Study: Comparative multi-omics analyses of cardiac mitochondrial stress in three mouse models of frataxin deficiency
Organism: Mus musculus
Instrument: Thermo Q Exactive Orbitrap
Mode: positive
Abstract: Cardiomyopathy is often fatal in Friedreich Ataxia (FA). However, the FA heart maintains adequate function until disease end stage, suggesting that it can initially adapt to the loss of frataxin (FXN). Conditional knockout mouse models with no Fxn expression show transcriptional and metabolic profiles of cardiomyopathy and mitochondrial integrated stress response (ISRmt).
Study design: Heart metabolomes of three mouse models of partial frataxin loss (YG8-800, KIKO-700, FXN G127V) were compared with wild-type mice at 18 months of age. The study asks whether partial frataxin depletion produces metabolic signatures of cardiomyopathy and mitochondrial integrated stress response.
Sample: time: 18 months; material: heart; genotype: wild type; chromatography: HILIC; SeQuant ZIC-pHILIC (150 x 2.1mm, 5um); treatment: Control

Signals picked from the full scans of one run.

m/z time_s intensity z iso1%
450.018 743 1.1e6 1 10
229.154 743 8.2e5 - -
241.048 743 7.0e5 1 6
258.110 743 5.2e5 - -
175.144 747 2.1e6 1 9
447.067 747 8.8e5 1 14
608.088 747 6.1e5 1 24
205.118 748 4.5e5 1 8
112.087 749 8.1e5 1 6
247.093 751 3.5e6 1 11
132.077 753 2.2e8 1 4
162.112 753 3.8e7 1 7
126.022 753 2.3e7 - -
204.123 753 1.3e7 - -
147.076 753 1.0e7 1 5
229.154 753 7.6e6 - -
160.133 753 5.1e6 - -
148.060 753 4.8e6 1 4
118.086 753 4.6e6 1 5
114.066 753 4.5e6 1 5
130.050 753 3.3e6 1 5
348.070 753 3.3e6 1 10
104.107 753 2.5e6 - -
133.074 753 2.1e6 - -
90.055 753 2.1e6 - -
167.048 753 1.9e6 - -
258.110 753 1.1e6 - -
262.128 753 9.2e5 - -
146.117 753 5.2e5 - -
343.164 753 5.1e5 - -
349.054 755 2.9e6 1 10
137.046 755 1.6e6 1 6
204.086 755 1.1e6 1 9
162.112 757 3.6e6 - -
324.059 758 1.0e6 1 11
416.860 760 5.1e5 1 7
192.032 762 6.8e5 1 8
278.063 763 6.4e5 1 7
144.982 763 4.4e5 - -
243.026 765 1.2e6 1 7
